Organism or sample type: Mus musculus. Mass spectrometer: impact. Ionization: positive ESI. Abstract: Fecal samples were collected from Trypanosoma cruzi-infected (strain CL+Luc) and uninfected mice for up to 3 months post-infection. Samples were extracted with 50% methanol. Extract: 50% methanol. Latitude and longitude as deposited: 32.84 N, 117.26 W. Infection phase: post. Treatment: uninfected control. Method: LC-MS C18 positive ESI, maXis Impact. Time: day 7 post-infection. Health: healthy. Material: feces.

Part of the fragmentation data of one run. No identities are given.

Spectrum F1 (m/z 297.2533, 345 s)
strong (>30%): 81.0748 93.0740 95.0896 107.0906 109.1048 121.1046 133.1050 135.1209 147.1211 279.2357
medium (5-30%): 67.0600 91.0574 97.1049 105.0736 119.0893 125.0991 145.1045 149.1358 151.1158 161.1345 187.1516 261.2278

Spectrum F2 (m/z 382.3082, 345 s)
strong (>30%): 85.0331 109.1055 123.1213
medium (5-30%): 69.0734 81.0756 95.0899 107.0887 121.1043 125.0990 131.0899 133.1053 139.1150 144.1059 145.1063 147.1199 151.0786 153.1330 159.1195 161.1378 203.1820 241.1461 255.1623

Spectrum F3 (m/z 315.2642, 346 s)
strong (>30%): 81.0747 93.0739 95.0902 107.0895 109.1054 121.1053 123.1204 133.1042 135.1206 147.1201
medium (5-30%): 67.0589 79.0586 91.0590 105.0744 119.0899 131.0890 145.1047 149.1372 161.1369 173.1365 261.2237 279.2333

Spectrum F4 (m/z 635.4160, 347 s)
strong (>30%): 563.3773 564.3818
medium (5-30%): 131.0735 565.3840

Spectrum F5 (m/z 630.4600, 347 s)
strong (>30%): 131.0741
medium (5-30%): 103.0797 117.0944 132.0782 175.1361 189.1147 563.3765
weak (<5%): 247.1570

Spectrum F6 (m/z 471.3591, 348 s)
strong (>30%): 81.0745 85.0344 93.0756 95.0903 107.0888 119.0882 121.1041 123.1207 133.1048 135.1199 145.1055 149.0999 149.1389 159.1199 163.1514 175.1523 189.1298 189.1697 201.1651 291.2350 469.2900
medium (5-30%): 109.1042

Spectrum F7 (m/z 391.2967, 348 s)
strong (>30%): 145.1050 309.2602 355.2655
medium (5-30%): 107.0897 119.0895 121.1047 133.1051 147.1205 149.1360 159.1203 161.1360 187.1519 199.1512 201.1667 213.1668 215.1825 227.1828 245.1567 310.2637 319.2446 337.2550 356.2692

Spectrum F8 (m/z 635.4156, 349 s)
strong (>30%): 563.3775 564.3814
medium (5-30%): 131.0747 565.3841

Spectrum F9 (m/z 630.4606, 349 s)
strong (>30%): 131.0737
medium (5-30%): 103.0799 117.0946 132.0776 189.1154 563.3795
weak (<5%): 247.1563

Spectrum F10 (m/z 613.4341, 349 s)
strong (>30%): 103.0792 131.0744
medium (5-30%): 117.0950 132.0768 189.1163 309.2612 355.2635 373.2811
weak (<5%): 147.1186 175.1374 285.2465 337.2534 374.2797

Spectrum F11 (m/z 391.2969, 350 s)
strong (>30%): 145.1051 309.2604 355.2658
medium (5-30%): 107.0899 109.1053 119.0898 133.1052 146.1083 147.1206 149.1365 159.1207 161.1363 187.1513 199.1514 201.1672 213.1668 215.1825 227.1821 310.2635 319.2443 337.2548 356.2686

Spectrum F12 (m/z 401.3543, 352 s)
strong (>30%): 107.0899 121.1054 133.1048 135.1205 147.1206 149.1362 161.1363 175.1510 201.1667 203.1825 215.1820 383.3322
medium (5-30%): 95.0893 109.1047 119.0894 127.1158 159.1211 163.1520 187.1512 189.1671 365.3243 384.3377

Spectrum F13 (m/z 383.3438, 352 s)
strong (>30%): 95.0900 107.0897 109.1053 119.0895 121.1055 133.1052 135.1204 145.1033 147.1214 149.1357 159.1211 161.1368 163.1528 173.1372 175.1520 187.1513 189.1670 201.1668 203.1825 215.1830 229.1984 365.3219

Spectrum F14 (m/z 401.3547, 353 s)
strong (>30%): 107.0894 109.1054 121.1050 127.1155 133.1048 135.1204 145.1037 147.1205 149.1360 159.1204 161.1371 163.1514 175.1513 201.1669 215.1827 365.3204 383.3338
medium (5-30%): 95.0897 105.0740 119.0895 187.1510 189.1666

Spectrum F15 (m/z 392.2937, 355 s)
strong (>30%): 85.0331 145.1041 147.1206 309.2603 355.2650
medium (5-30%): 91.0586 105.0741 107.0900 119.0899 133.1038 144.1065 149.1350 159.1197 161.1355 183.0687 199.1510 201.1685 213.1671 215.1825 310.2623 333.2069 356.2696

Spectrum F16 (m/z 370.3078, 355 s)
strong (>30%): 85.0331 355.2659
medium (5-30%): 81.0759 95.0911 119.0904 121.1052 131.0881 133.1044 135.1207 144.1045 145.1060 147.1203 149.1371 157.1070 161.1378 185.1344 191.1830 193.0533 199.1535 209.1932 213.1682 311.2226

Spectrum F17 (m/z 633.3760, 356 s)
strong (>30%): 85.0338 130.0537 131.0747 144.1061 189.1145 411.2533 561.3597 563.3760 564.3766
medium (5-30%): 81.0747 91.0568 93.0750 105.0753 117.0742 117.0955 119.0876 129.0729 145.1036 161.1360 173.1362 412.2595 536.2321

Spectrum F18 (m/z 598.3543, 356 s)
strong (>30%): 146.0635 162.0583 190.0533 208.0638 355.2649
medium (5-30%): 147.0670 163.0618 191.0556 209.0657 245.1559 337.2549 356.2698 462.2693
weak (<5%): 199.1506 319.2473 463.2739

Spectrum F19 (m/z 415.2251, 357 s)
strong (>30%): 119.0894
medium (5-30%): 107.0898 120.0930 135.0838 413.2680
weak (<5%): 133.0686 135.1205

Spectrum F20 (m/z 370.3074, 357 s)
strong (>30%): 85.0331
medium (5-30%): 86.0357 93.0739 95.0898 105.0739 107.0893 121.1049 133.1054 135.1223 144.1044 145.1054 147.1227 159.1197 161.1368 191.1813 199.1511 213.1663 227.1847 268.2697 311.2269 337.2556 355.2653

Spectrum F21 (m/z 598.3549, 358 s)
strong (>30%): 146.0640 190.0534 208.0639 355.2663
medium (5-30%): 147.0668 162.0583 191.0567 245.1563 337.2539 356.2689 462.2691

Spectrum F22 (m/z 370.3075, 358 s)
strong (>30%): 85.0327
medium (5-30%): 86.0375 121.1056 135.1209 144.1061 191.1831 268.2668 311.2247 355.2669
weak (<5%): 107.0898 109.1044 133.1050 145.1070 147.1218 149.1355 159.1227 213.1669 261.1885

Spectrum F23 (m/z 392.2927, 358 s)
strong (>30%): 85.0330
medium (5-30%): 91.0584 93.0748 105.0733 119.0887 121.1060 133.0690 133.1049 144.1064 145.1053 147.1202 149.1377 157.0515 163.1519 183.0677 203.1830 231.1750 309.2593 333.2070 355.2654
weak (<5%): 81.0742 135.1193

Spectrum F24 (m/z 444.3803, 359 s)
strong (>30%): 85.0330 149.1004 151.0786 191.1088
medium (5-30%): 107.0891 109.1054 119.0895 133.1048 135.0834 135.1214 144.1068 145.1055 147.1204 149.1355 159.1223 175.1140 189.1320 255.2119 287.2254 367.2872 425.3421 442.3516

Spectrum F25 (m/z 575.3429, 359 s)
strong (>30%): 271.1827 299.1767 319.1857
medium (5-30%): 124.1146 158.1002 172.1185 206.1032 229.1570 272.1863 300.1815 320.1888 347.1800 412.2603
weak (<5%): 116.0738

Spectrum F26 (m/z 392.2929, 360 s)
strong (>30%): 85.0331
medium (5-30%): 91.0587 105.0747 107.0888 119.0892 133.1055 144.1065 145.1049 147.0838 147.1203 183.0681 203.1827 284.2978 333.2064 390.3611
weak (<5%): 93.0745 107.0536 109.1041 121.1052 133.0698 355.2660

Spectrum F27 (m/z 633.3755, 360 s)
strong (>30%): 85.0328 122.0306 130.0899 131.0894 144.1059 164.0410 274.1128 411.2543 563.3790
medium (5-30%): 91.0582 93.0739 117.0742 133.1053 143.0897 145.1050 148.0996 159.1215 183.0690 243.1483 456.3127 472.3447 504.3157

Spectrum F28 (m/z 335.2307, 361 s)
strong (>30%): 151.0785
medium (5-30%): 123.0844 135.1208 152.0818 191.1109
weak (<5%): 147.1169 149.1365 176.0868 333.2050

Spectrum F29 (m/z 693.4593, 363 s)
strong (>30%): 621.4186 622.4216
medium (5-30%): 131.0738 623.4234

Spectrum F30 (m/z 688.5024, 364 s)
strong (>30%): 131.0741
medium (5-30%): 103.0794 117.0946 132.0769 175.1367 189.1159 247.1566 621.4182

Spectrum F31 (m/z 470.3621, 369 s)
strong (>30%): 85.0329 121.1047 135.1203 144.1055 277.2190 379.2491
medium (5-30%): 93.0740 95.0895 107.0890 109.1057 133.1051 145.1056 147.1208 149.1360 151.1147 161.1365 165.1301 241.1971 259.2079 278.2218 361.2395 380.2535

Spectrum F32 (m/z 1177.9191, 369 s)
strong (>30%): 357.2807
medium (5-30%): 358.2840 375.2911 376.2943 785.5926 786.5961
weak (<5%): 339.2699

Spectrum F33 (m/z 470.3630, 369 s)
strong (>30%): 85.0330 277.2189
medium (5-30%): 93.0743 95.0900 107.0891 109.1051 119.0894 121.1053 133.1051 135.1201 144.1057 145.1054 147.1203 149.1367 159.1201 161.1360 165.1313 241.1977 259.2096 278.2221 361.2398 379.2502

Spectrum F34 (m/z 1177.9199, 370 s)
strong (>30%): 357.2809
medium (5-30%): 339.2705 358.2843 375.2906 785.5929 786.5956
weak (<5%): 376.2948

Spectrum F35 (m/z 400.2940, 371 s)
strong (>30%): 133.0651 173.0598 211.2092 357.2815
medium (5-30%): 87.0602 95.0905 105.0754 109.1047 116.0389 121.1052 123.1211 133.1057 135.1198 145.1062 147.1204 149.1374 161.1359 175.1522 201.1682 215.1828 240.2335 358.2858

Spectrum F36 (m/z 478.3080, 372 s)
strong (>30%): 306.2816
medium (5-30%): 149.0999 189.1297 307.2849

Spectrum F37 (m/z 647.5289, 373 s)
strong (>30%): 279.2349
medium (5-30%): 95.0893 109.1054 123.1203 243.2138 261.2237 280.2382 297.2452 298.2489
weak (<5%): 135.1207 161.1362 262.2272

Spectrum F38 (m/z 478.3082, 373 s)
strong (>30%): 149.0996 306.2817
medium (5-30%): 150.1030 175.1139 189.1303 307.2855 339.2706
weak (<5%): 135.1195 203.1456

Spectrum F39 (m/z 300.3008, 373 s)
strong (>30%): 252.2711 264.2740 282.2817
medium (5-30%): 81.0745 82.0707 93.0749 95.0895 107.0891 109.1053 135.1196 283.2853
weak (<5%): 119.0899 253.2745

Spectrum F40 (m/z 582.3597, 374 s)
strong (>30%): 146.0640 174.0589 192.0692 355.2658
medium (5-30%): 147.0672 175.0617 193.0723 356.2696
weak (<5%): 245.1576

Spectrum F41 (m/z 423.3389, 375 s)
strong (>30%): 149.0999
medium (5-30%): 107.0894 121.1053 149.1359 150.1038 189.1311 203.1458
weak (<5%): 201.1293

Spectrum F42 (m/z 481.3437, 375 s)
strong (>30%): 149.1001 306.2825 307.2843
medium (5-30%): 95.0865 109.1048 159.1228 184.0764 189.1308 315.2316 397.2718 463.3246 479.2885
weak (<5%): 123.1209 131.0870 150.1052 151.0820 175.1160 213.1670

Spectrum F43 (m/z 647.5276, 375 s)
strong (>30%): 279.2345
medium (5-30%): 109.1053 243.2134 261.2240 280.2390 297.2455
weak (<5%): 123.1200 262.2287 298.2484

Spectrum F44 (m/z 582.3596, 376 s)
strong (>30%): 146.0638 174.0584 192.0692 355.2657
medium (5-30%): 147.0674 175.0617 193.0730 356.2689
weak (<5%): 245.1571 337.2550

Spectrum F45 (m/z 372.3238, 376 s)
strong (>30%): 85.0336
medium (5-30%): 81.0743 95.0900 107.0884 109.1058 123.1217 135.1197 144.1054 145.1080 147.1203 159.1206 161.1344 201.1673 211.2091 313.2399 355.2658 357.2803
weak (<5%): 121.1051 173.1372 215.1842 314.2449 337.2542

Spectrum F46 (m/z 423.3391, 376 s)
strong (>30%): 123.0482 137.0633 149.1002
medium (5-30%): 93.0745 95.0892 109.1047 119.0885 121.1053 133.1049 145.1060 149.0650 149.1393 150.1046 151.0819 159.1212 163.0781 175.1123 189.1315 201.1674 203.1465 371.2973 389.3062

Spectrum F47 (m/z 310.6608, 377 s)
strong (>30%): 123.0478 220.0314 238.0430 248.0258 266.0361
medium (5-30%): 119.0896 124.0507 137.0633 145.1054 147.1212 159.1206 186.0265 199.1555 202.0211 204.0350 222.0495 230.0158 240.0558 254.2135 256.0515 267.0406 284.0463

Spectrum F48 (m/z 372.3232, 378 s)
strong (>30%): 85.0331
medium (5-30%): 86.0365 144.1061 149.1003 189.1303 211.2092 313.2404 357.2809
weak (<5%): 81.0754 95.0906 123.1187 133.1053

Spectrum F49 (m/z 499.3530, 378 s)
strong (>30%): 497.3224
medium (5-30%): 115.0418 333.2441 407.2771 461.2926 497.8035
weak (<5%): 479.3138

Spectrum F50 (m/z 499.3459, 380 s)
strong (>30%): 497.3156 497.8040
medium (5-30%): 81.0758 131.0737 149.1011 333.2427 407.2785 408.2828 461.2911 461.7975
weak (<5%): 93.0745 105.0741 109.1041 117.0947 121.1059 163.1141 317.2448 334.2450

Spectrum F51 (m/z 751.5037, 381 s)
strong (>30%): 679.4611 680.4603
medium (5-30%): 131.0738 681.4697

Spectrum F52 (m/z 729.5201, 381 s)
strong (>30%): 131.0738
medium (5-30%): 103.0795 117.0954 132.0769 175.1343 189.1172

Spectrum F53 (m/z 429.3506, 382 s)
strong (>30%): 147.1199 411.3266 412.3327
medium (5-30%): 95.0912 107.0896 109.1049 119.0886 133.1043 135.0838 135.1199 145.1033 159.1198 161.1361 175.1140 175.1500 187.1529 199.1519 213.1653 227.1802 255.2141 303.2344 317.2498

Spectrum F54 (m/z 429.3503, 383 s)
strong (>30%): 411.3268
medium (5-30%): 95.0907 107.0897 109.1045 119.0892 121.1050 135.1211 145.1053 147.1203 159.1203 160.1251 161.1360 173.1347 175.1165 199.1505 213.1669 215.1823 227.1818 241.1981 255.2142 303.2329 412.3299

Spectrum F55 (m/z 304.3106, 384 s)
strong (>30%): 91.0589 212.2407
medium (5-30%): 92.0620 213.2443

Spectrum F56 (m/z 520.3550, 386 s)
strong (>30%): 184.0768
medium (5-30%): 104.1113 125.0036 185.0804
weak (<5%): 86.1009 502.3309

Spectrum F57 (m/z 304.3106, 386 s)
strong (>30%): 91.0589 212.2409
medium (5-30%): 92.0618 213.2446

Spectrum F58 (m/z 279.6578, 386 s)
strong (>30%): 184.0769
medium (5-30%): 93.0736 95.0910 104.1104 105.0754 112.9944 118.9211 121.1049 123.1218 125.0030 131.0043 133.0677 135.1209 136.9318 149.0250 154.9433 162.9482 172.9564 180.9591 198.9738 216.9847 228.9802

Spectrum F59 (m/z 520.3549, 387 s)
strong (>30%): 184.0766
medium (5-30%): 86.1015 104.1109 125.0031 185.0809

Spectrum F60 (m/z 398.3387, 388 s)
strong (>30%): 85.0329
medium (5-30%): 86.0380 95.0911 107.0901 121.1031 133.1048 135.1221 144.1048 145.1059 147.1192 149.1379 161.1347 237.2260 339.2546 340.2546 379.3164 396.3455
weak (<5%): 157.1037 163.1527 175.1149 189.1292 283.1947
